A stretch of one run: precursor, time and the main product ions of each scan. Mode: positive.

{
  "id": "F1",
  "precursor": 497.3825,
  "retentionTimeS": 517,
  "productMz": [81.072,97.105,98.985,160.074,205.144,215.150,317.326,377.373,494.574,497.382],
  "relInt": [46,89,102,57,42,42,91,53,47,1000]
}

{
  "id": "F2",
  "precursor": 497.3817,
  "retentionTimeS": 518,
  "productMz": [97.105,98.983,113.136,119.080,155.066,187.044,203.137,309.113,494.227,497.380],
  "relInt": [56,69,54,47,44,51,45,49,62,1000]
}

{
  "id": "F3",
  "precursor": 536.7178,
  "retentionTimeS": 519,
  "productMz": [87.041,115.081,117.093,175.133,227.200,233.174,244.165,282.278,339.323,340.324],
  "relInt": [233,176,422,362,246,299,186,1000,638,196]
}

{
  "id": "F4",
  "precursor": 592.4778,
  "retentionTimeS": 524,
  "productMz": [117.054,117.092,171.135,227.200,233.177,255.229,310.308,311.294,311.320,592.483],
  "relInt": [845,877,922,1000,832,774,942,484,755,761]
}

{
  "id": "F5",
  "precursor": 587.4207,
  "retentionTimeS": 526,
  "productMz": [81.031,87.044,115.113,117.053,117.091,175.133,289.943,393.969,558.026,585.424],
  "relInt": [255,689,292,1000,590,255,316,373,627,283]
}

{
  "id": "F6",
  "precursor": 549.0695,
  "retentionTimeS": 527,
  "productMz": [108.087,117.091,171.140,175.134,199.170,227.202,233.177,255.234,282.291,311.294],
  "relInt": [147,1000,298,621,488,280,140,343,117,165]
}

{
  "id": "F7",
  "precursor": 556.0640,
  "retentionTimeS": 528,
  "productMz": [99.080,117.090,157.105,175.133,186.123,215.148,233.176,244.166,553.409,554.410],
  "relInt": [92,435,79,282,134,140,154,149,1000,521]
}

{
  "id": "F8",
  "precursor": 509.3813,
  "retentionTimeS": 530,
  "productMz": [127.058,142.028,175.133,283.170,283.262,327.203,342.782,451.363,506.459,509.378],
  "relInt": [50,42,45,85,48,48,43,47,43,1000]
}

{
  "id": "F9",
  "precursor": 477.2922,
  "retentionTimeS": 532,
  "productMz": [98.984,116.997,160.118,251.056,267.171,421.220,435.364,436.365],
  "relInt": [1000,113,43,45,167,86,126,73]
}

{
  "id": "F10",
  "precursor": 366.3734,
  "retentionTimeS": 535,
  "productMz": [83.083,84.089,87.042,172.144,221.097,251.277,252.238,254.259,349.350,366.377],
  "relInt": [165,74,182,107,77,83,77,99,91,1000]
}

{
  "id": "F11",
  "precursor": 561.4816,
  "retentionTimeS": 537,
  "productMz": [121.099,124.090,247.250,282.279,310.309,412.355,543.484,559.385,559.472,561.485],
  "relInt": [136,91,87,512,1000,87,105,614,337,436]
}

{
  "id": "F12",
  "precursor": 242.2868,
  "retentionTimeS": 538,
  "productMz": [85.102,97.102,142.161,242.284],
  "relInt": [127,30,33,1000]
}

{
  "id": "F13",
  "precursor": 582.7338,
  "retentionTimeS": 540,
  "productMz": [117.093,118.097,175.130,233.173,409.267,475.989,558.008,559.017,562.472,579.445],
  "relInt": [1000,347,500,335,323,382,718,365,300,353]
}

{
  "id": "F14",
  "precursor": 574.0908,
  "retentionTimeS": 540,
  "productMz": [81.032,115.074,117.090,157.104,175.132,195.152,233.175,262.195,571.414,572.031],
  "relInt": [105,104,1000,110,307,116,243,105,121,303]
}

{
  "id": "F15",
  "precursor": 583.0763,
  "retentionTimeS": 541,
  "productMz": [81.031,117.092,175.132,186.124,215.145,233.181,244.161,273.191,558.016,580.406],
  "relInt": [292,1000,269,604,554,279,238,302,483,265]
}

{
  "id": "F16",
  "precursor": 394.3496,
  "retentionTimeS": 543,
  "productMz": [117.091,134.096,147.113,151.029,169.050,196.127,200.169,322.266,336.272,394.347],
  "relInt": [99,86,66,112,102,82,92,220,128,1000]
}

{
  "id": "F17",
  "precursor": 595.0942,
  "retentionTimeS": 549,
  "productMz": [87.043,117.091,175.135,186.129,215.146,233.173,310.308,313.199,593.526,593.573],
  "relInt": [315,1000,476,293,268,278,192,170,196,233]
}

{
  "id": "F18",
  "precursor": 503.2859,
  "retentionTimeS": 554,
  "productMz": [124.090,454.395,457.274,483.468,500.340,500.449,501.338,501.400,501.451,503.278],
  "relInt": [117,142,117,123,110,252,207,149,265,1000]
}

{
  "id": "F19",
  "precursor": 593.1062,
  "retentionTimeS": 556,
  "productMz": [81.031,99.079,117.091,137.106,157.105,175.134,186.124,233.175,310.310,591.373],
  "relInt": [363,356,1000,157,152,692,399,301,392,178]
}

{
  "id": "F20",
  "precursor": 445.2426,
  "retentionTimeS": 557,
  "productMz": [93.073,97.099,125.131,173.224,302.183,361.035,430.305,443.295,443.338,445.241],
  "relInt": [70,99,68,68,59,70,57,143,700,1000]
}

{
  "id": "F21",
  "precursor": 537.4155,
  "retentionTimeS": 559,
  "productMz": [87.043,281.293,282.279,283.282,299.307,356.064,371.098,417.188,533.862,537.411],
  "relInt": [336,131,1000,228,222,88,131,94,91,641]
}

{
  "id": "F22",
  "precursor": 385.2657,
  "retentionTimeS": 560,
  "productMz": [215.139,237.144,255.236,338.311,338.342,341.199,342.216,383.278,383.334,383.464],
  "relInt": [349,257,312,670,991,752,376,1000,1000,321]
}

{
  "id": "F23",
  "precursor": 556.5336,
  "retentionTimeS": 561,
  "productMz": [270.280,272.252,284.292,520.509,536.525,538.513,539.519,554.361,554.416,554.520],
  "relInt": [1000,718,812,836,682,694,624,624,894,977]
}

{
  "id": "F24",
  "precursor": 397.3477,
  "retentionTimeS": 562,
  "productMz": [83.087,93.071,101.096,109.061,115.074,172.166,188.143,199.145,200.205,397.352],
  "relInt": [141,98,82,62,84,76,90,76,114,1000]
}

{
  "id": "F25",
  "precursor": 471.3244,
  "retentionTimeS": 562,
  "productMz": [109.098,118.085,187.061,205.090,249.261,307.106,348.386,351.288,469.340,469.378],
  "relInt": [562,687,458,1000,583,562,438,625,771,854]
}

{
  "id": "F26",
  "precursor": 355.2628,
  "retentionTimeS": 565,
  "productMz": [90.055,133.100,145.101,161.134,162.134,241.195,245.149,261.196,338.346,355.266],
  "relInt": [83,120,143,83,91,141,96,85,120,1000]
}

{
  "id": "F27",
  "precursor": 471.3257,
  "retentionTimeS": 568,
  "productMz": [83.086,104.994,133.085,249.191,403.092,418.219,430.970,451.388,454.450,469.424],
  "relInt": [750,1000,750,969,875,1000,812,750,781,750]
}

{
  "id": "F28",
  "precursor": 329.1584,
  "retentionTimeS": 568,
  "productMz": [77.003,90.976,95.081,142.078,283.154,303.151,310.310,327.270,327.393,329.156],
  "relInt": [80,80,99,64,80,91,83,99,116,1000]
}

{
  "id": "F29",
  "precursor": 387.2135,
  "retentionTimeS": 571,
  "productMz": [117.024,125.132,149.104,201.108,338.965,339.347,341.186,342.183,385.260,385.291],
  "relInt": [266,547,578,406,328,968,625,297,641,1000]
}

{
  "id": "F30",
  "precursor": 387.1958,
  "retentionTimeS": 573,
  "productMz": [168.075,209.164,272.147,284.967,295.182,330.159,341.196,342.198,385.256,387.199],
  "relInt": [52,72,56,61,54,57,303,142,305,1000]
}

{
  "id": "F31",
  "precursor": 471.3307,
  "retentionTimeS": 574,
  "productMz": [87.045,131.108,133.065,150.995,207.100,237.153,240.244,243.079,353.161,471.329],
  "relInt": [96,103,90,90,70,99,83,93,83,1000]
}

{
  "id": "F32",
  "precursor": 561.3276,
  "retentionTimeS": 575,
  "productMz": [124.087,282.279,309.328,310.310,515.320,544.518,559.294,559.381,559.528,561.328],
  "relInt": [182,344,91,308,105,87,71,917,62,1000]
}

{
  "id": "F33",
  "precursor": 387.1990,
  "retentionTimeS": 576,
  "productMz": [84.086,146.103,151.095,175.146,267.021,341.194,384.447,385.175,385.255,387.199],
  "relInt": [59,47,41,85,48,54,45,74,306,1000]
}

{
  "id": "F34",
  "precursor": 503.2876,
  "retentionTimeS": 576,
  "productMz": [120.047,125.135,147.082,250.257,341.192,366.201,457.279,501.338,501.378,503.282],
  "relInt": [65,61,61,61,67,61,151,232,186,1000]
}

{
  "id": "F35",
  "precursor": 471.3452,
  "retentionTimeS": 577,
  "productMz": [109.099,149.133,227.198,283.262,312.797,425.311,428.971,468.359,468.455,468.790],
  "relInt": [619,786,429,762,571,619,548,1000,857,762]
}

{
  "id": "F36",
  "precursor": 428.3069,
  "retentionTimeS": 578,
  "productMz": [151.105,163.112,164.076,165.100,167.067,172.123,193.036,317.245,333.074,428.309],
  "relInt": [295,242,253,263,590,263,274,389,253,1000]
}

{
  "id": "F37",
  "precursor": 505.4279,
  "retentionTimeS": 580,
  "productMz": [254.247,282.280,299.305,340.307,399.231,442.432,457.284,502.234,503.281,505.431],
  "relInt": [177,413,65,85,70,72,193,83,1000,253]
}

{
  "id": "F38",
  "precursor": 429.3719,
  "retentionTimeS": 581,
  "productMz": [136.086,165.092,166.093,233.154,234.153,247.163,276.280,359.204,427.301,429.378],
  "relInt": [87,581,133,82,82,156,82,90,1000,985]
}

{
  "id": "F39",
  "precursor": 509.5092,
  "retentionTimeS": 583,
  "productMz": [133.084,157.123,163.802,226.219,254.247,255.249,271.278,272.288,282.279,507.291],
  "relInt": [131,135,93,120,725,142,162,111,1000,100]
}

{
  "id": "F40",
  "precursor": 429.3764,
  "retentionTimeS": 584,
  "productMz": [126.116,137.063,165.093,166.096,177.089,203.123,205.114,427.306,427.351,429.380],
  "relInt": [96,63,159,72,63,63,85,1000,83,136]
}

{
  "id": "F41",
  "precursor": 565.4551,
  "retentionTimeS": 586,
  "productMz": [281.291,282.280,283.284,299.309,309.328,310.312,311.316,562.328,563.323,563.375],
  "relInt": [132,1000,146,152,180,399,214,593,166,126]
}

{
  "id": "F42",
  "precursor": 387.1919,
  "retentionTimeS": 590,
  "productMz": [169.017,187.116,284.154,329.166,341.196,343.094,355.144,385.257,385.284],
  "relInt": [222,114,162,132,856,138,138,1000,731]
}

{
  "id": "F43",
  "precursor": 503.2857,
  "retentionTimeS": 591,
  "productMz": [118.091,168.044,261.129,319.202,353.239,422.315,458.288,501.322,501.368,503.279],
  "relInt": [41,44,42,42,44,42,52,115,64,1000]
}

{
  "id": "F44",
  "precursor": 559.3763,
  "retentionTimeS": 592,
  "productMz": [87.045,97.101,155.084,203.126,206.140,457.271,515.323,556.369,557.369,559.382],
  "relInt": [88,60,64,112,60,112,116,58,62,1000]
}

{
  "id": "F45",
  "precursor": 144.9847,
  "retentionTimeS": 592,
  "productMz": [118.086,121.966,123.965,131.958,144.981],
  "relInt": [42,1000,109,65,311]
}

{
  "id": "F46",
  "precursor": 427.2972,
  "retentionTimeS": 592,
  "productMz": [157.125,176.066,188.910,217.095,255.228,319.299,327.263,347.970,425.229,427.303],
  "relInt": [64,34,51,38,49,105,66,36,56,1000]
}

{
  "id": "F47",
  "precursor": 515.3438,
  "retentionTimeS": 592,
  "productMz": [116.996,145.102,264.265,299.067,387.020,512.506,513.343,513.382,513.448,513.499],
  "relInt": [540,560,660,580,540,740,840,520,640,1000]
}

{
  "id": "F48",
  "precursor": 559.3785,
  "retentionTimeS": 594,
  "productMz": [87.045,203.132,273.233,412.492,457.287,513.366,515.319,556.362,557.366,559.382],
  "relInt": [148,91,88,72,106,81,125,91,156,1000]
}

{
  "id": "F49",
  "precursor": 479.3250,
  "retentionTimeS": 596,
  "productMz": [98.983,103.055,116.996,166.133,216.985,267.175,268.181,435.354,477.300,479.326],
  "relInt": [414,68,56,73,49,46,68,46,76,1000]
}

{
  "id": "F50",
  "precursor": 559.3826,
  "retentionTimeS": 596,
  "productMz": [85.052,87.043,203.129,457.283,515.331,556.383,557.369,557.452,557.513,559.380],
  "relInt": [87,262,105,121,181,116,141,98,101,1000]
}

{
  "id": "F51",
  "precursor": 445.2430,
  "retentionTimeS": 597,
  "productMz": [282.109,333.125,341.199,399.235,400.232,441.344,443.096,443.297,443.332,445.246],
  "relInt": [39,77,39,177,42,42,45,347,271,1000]
}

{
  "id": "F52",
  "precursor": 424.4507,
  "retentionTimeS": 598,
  "productMz": [90.978,124.086,127.147,200.201,218.199,303.241,342.286,354.974,359.309,424.454],
  "relInt": [108,67,57,98,53,61,65,53,53,1000]
}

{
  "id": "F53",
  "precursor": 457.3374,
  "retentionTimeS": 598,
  "productMz": [175.137,275.026,353.221,386.977,427.290,455.273,455.318,455.351,455.392],
  "relInt": [580,340,340,420,520,320,340,1000,420]
}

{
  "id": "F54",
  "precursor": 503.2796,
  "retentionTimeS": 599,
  "productMz": [104.994,226.160,424.967,445.183,457.277,496.818,498.280,501.349,501.376,503.283],
  "relInt": [34,41,38,37,118,39,47,88,111,1000]
}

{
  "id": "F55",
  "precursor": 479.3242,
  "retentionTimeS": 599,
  "productMz": [80.949,98.983,99.008,116.995,242.061,267.168,419.066,435.353,437.360,479.322],
  "relInt": [76,444,110,126,132,163,76,115,73,1000]
}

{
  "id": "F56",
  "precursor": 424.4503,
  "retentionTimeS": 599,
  "productMz": [90.982,192.128,205.127,223.125,239.141,379.314,407.327,408.275,422.299,424.454],
  "relInt": [96,127,102,118,111,178,146,105,111,1000]
}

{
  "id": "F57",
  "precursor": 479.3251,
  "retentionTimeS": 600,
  "productMz": [98.987,140.981,178.168,209.151,267.162,359.203,435.362,465.270,476.345,479.323],
  "relInt": [333,80,113,83,128,89,83,89,80,1000]
}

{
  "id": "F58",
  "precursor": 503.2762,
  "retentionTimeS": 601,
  "productMz": [151.094,221.138,246.824,357.202,457.276,458.314,478.818,501.305,501.378,503.280],
  "relInt": [92,78,65,71,272,96,80,126,184,1000]
}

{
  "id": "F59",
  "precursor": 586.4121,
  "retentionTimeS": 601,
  "productMz": [99.077,150.937,206.150,279.279,455.945,468.072,518.014,558.008,583.297,583.896],
  "relInt": [739,608,1000,608,608,956,608,608,695,782]
}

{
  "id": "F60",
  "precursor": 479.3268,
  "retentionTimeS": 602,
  "productMz": [98.985,99.123,116.995,117.091,124.935,311.135,315.063,476.378,477.428,479.323],
  "relInt": [597,83,93,80,98,132,80,80,127,1000]
}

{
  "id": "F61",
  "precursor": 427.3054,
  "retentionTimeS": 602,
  "productMz": [90.977,106.016,147.081,190.901,295.148,327.311,352.362,403.969,409.340,427.302],
  "relInt": [80,88,72,62,67,47,75,49,52,1000]
}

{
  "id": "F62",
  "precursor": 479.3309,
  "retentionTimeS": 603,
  "productMz": [98.984,106.951,116.995,124.939,201.132,219.203,368.408,436.363,476.847,477.243],
  "relInt": [1000,172,191,293,210,178,248,280,229,191]
}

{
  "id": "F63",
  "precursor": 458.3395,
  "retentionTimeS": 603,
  "productMz": [160.089,215.155,262.835,282.824,308.848,353.235,455.433,456.342,456.449,458.345],
  "relInt": [354,415,492,369,738,369,754,569,354,1000]
}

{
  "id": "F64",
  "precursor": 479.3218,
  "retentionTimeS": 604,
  "productMz": [98.985,124.935,192.087,201.005,235.217,267.181,272.981,311.138,313.096,479.324],
  "relInt": [293,75,50,62,62,40,47,91,45,1000]
}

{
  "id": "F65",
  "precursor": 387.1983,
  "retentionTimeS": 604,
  "productMz": [89.062,121.064,216.920,295.190,339.339,341.194,370.248,385.251,385.366,387.200],
  "relInt": [30,38,30,45,31,140,32,246,37,1000]
}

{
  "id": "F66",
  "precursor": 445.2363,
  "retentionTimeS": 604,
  "productMz": [206.144,218.085,320.919,358.312,382.394,399.225,430.237,443.295,443.340,445.240],
  "relInt": [33,32,38,31,28,107,36,78,217,1000]
}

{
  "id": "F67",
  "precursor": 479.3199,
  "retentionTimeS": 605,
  "productMz": [98.987,117.057,301.962,346.816,435.352,438.371,450.252,464.365,477.404,479.325],
  "relInt": [256,51,46,48,62,55,75,51,77,1000]
}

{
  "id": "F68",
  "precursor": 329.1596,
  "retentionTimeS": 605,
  "productMz": [90.976,95.014,129.103,192.919,195.934,224.983,240.871,262.976,327.251,329.158],
  "relInt": [42,57,53,53,48,48,44,75,42,1000]
}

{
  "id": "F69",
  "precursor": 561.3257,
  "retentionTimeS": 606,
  "productMz": [99.118,282.273,411.669,457.274,515.325,516.320,558.374,559.378,559.519,561.326],
  "relInt": [70,61,61,65,86,62,73,779,183,1000]
}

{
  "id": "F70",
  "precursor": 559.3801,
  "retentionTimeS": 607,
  "productMz": [87.046,157.125,183.072,203.129,457.283,516.332,556.361,557.374,557.503,559.378],
  "relInt": [92,52,52,91,55,51,62,105,88,1000]
}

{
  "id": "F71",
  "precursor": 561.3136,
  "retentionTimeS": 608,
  "productMz": [121.099,124.087,132.085,158.965,282.282,411.267,515.318,549.818,559.381,559.513],
  "relInt": [54,90,61,92,70,58,54,56,1000,395]
}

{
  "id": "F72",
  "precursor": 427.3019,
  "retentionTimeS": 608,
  "productMz": [90.979,92.982,123.080,164.082,237.122,256.025,278.188,372.360,425.458,427.304],
  "relInt": [71,43,46,59,56,42,60,42,57,1000]
}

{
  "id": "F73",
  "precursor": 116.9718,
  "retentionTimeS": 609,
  "productMz": [74.937,116.972],
  "relInt": [672,1000]
}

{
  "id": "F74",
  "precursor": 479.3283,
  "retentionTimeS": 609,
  "productMz": [98.986,130.069,233.227,264.843,290.222,311.132,411.009,416.988,419.234,479.322],
  "relInt": [137,63,52,45,40,40,60,55,40,1000]
}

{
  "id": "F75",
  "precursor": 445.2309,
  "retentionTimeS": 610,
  "productMz": [122.056,139.074,200.858,277.145,305.193,369.212,399.230,443.153,443.261,443.334],
  "relInt": [354,354,177,283,177,248,398,230,478,1000]
}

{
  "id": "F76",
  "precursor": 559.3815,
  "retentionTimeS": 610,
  "productMz": [87.044,206.196,289.158,350.977,517.327,519.261,556.359,557.390,557.473,559.383],
  "relInt": [143,54,54,59,86,61,57,76,78,1000]
}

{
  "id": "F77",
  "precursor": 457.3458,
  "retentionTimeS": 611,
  "productMz": [119.051,164.922,165.094,184.901,187.116,202.053,290.841,322.972,327.169,457.341],
  "relInt": [63,63,57,105,87,66,84,69,72,1000]
}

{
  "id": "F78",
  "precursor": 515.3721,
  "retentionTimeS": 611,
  "productMz": [111.115,283.262,333.716,469.312,512.377,512.566,513.341,513.401,513.435,513.521],
  "relInt": [683,610,805,634,610,732,951,1000,634,976]
}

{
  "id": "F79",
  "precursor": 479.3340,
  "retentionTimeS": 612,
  "productMz": [98.984,134.023,175.074,207.092,214.264,286.761,299.197,348.201,383.115,440.956],
  "relInt": [1000,182,142,176,203,149,149,216,176,176]
}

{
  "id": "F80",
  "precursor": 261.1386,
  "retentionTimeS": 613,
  "productMz": [90.976,121.064,214.092],
  "relInt": [678,1000,548]
}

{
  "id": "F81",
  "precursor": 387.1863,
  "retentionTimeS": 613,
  "productMz": [80.948,222.116,222.145,259.054,283.145,296.368,341.189,344.043,385.256,385.287],
  "relInt": [151,157,169,221,238,157,395,163,1000,424]
}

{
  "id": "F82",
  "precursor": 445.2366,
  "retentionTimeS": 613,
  "productMz": [90.976,145.100,180.102,217.062,227.957,310.660,399.235,443.303,443.335,445.241],
  "relInt": [42,39,39,44,45,41,166,302,166,1000]
}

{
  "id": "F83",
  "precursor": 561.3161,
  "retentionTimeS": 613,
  "productMz": [110.036,296.338,451.026,457.287,515.325,558.372,559.377,559.523,559.733,561.322],
  "relInt": [55,43,58,56,126,77,1000,229,45,952]
}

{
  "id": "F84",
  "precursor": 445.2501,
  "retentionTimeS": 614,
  "productMz": [269.173,278.822,342.202,353.224,399.231,400.234,442.364,443.304,443.334,443.420],
  "relInt": [76,147,88,97,551,147,101,534,1000,92]
}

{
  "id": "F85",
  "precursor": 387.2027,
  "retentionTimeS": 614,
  "productMz": [91.058,163.147,225.042,280.272,283.136,311.122,341.190,342.197,385.260,387.201],
  "relInt": [57,31,40,32,43,43,74,65,222,1000]
}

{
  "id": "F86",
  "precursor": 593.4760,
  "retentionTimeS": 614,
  "productMz": [119.081,206.141,265.163,275.136,309.313,313.208,578.883,590.527,591.347,593.470],
  "relInt": [66,77,59,70,59,88,77,86,99,1000]
}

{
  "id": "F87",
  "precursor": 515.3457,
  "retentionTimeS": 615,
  "productMz": [88.050,174.063,301.204,327.191,373.167,393.148,429.127,513.333,513.408,515.351],
  "relInt": [51,49,47,72,88,49,49,53,168,1000]
}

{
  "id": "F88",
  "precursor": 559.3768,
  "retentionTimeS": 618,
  "productMz": [190.910,206.137,253.136,384.307,515.320,516.320,523.036,530.281,557.372,559.382],
  "relInt": [72,61,59,67,117,54,63,57,100,1000]
}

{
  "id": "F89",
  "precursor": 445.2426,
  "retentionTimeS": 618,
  "productMz": [210.984,214.169,334.304,399.239,400.234,401.240,405.006,443.295,443.327,445.241],
  "relInt": [24,27,32,118,75,34,34,113,125,1000]
}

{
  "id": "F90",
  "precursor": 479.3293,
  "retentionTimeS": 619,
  "productMz": [98.984,177.006,267.173,311.137,311.296,383.067,414.974,476.432,477.442,479.325],
  "relInt": [166,67,67,105,99,63,65,65,61,1000]
}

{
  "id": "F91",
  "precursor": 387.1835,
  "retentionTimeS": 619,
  "productMz": [205.148,206.094,245.040,283.262,329.164,341.189,353.281,361.021,371.224,385.279],
  "relInt": [286,235,265,265,265,214,235,255,316,1000]
}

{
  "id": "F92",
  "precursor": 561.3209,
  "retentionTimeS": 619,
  "productMz": [310.316,516.322,559.133,559.379,559.516,561.323],
  "relInt": [46,59,46,1000,258,710]
}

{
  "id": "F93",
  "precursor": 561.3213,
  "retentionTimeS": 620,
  "productMz": [98.983,263.245,310.312,496.835,498.110,515.315,519.277,559.379,559.518,561.326],
  "relInt": [41,47,101,45,42,175,69,772,213,1000]
}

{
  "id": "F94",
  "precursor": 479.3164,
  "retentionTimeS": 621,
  "productMz": [95.085,98.984,116.995,145.082,227.199,311.138,327.196,435.389,477.179,477.429],
  "relInt": [431,1000,471,451,529,706,490,471,627,667]
}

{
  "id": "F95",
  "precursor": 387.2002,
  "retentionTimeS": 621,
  "productMz": [98.105,190.909,216.922,225.164,298.967,341.195,352.303,385.255,385.300,387.200],
  "relInt": [56,50,48,72,62,287,74,393,82,1000]
}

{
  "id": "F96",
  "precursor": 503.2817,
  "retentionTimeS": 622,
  "productMz": [205.156,400.236,411.259,422.972,457.273,458.285,501.297,501.327,501.368,503.285],
  "relInt": [52,48,53,48,117,64,91,76,95,1000]
}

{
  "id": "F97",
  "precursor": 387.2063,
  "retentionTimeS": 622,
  "productMz": [97.073,216.918,256.153,283.156,341.196,362.995,385.168,385.262],
  "relInt": [217,108,93,98,1000,88,119,732]
}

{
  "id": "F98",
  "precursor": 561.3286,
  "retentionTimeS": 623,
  "productMz": [128.111,140.047,162.125,183.063,264.231,515.328,534.080,559.384,559.519,561.325],
  "relInt": [34,34,45,39,45,83,50,853,292,1000]
}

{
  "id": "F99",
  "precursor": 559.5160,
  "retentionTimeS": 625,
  "productMz": [87.044,88.047,145.088,229.143,261.166,480.489,515.327,557.360,557.689,559.521],
  "relInt": [75,47,79,33,66,35,138,33,31,1000]
}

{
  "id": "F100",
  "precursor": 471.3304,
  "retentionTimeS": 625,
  "productMz": [87.045,159.112,177.164,218.932,283.170,405.181,468.294,469.208,469.238,471.331],
  "relInt": [54,52,52,83,66,61,61,87,61,1000]
}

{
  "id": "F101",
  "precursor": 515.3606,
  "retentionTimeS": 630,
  "productMz": [135.114,167.916,261.105,445.238,470.519,487.275,504.829,512.491,513.395,515.356],
  "relInt": [42,50,44,43,47,44,43,76,44,1000]
}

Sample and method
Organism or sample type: Homo sapiens
Acquired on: maXis impact HD
Sample: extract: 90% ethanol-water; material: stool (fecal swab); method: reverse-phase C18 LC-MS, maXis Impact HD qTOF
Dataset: American Gut Phase 1 - Metabolomics
Keywords: human, stool, fecal, metabolome
Repository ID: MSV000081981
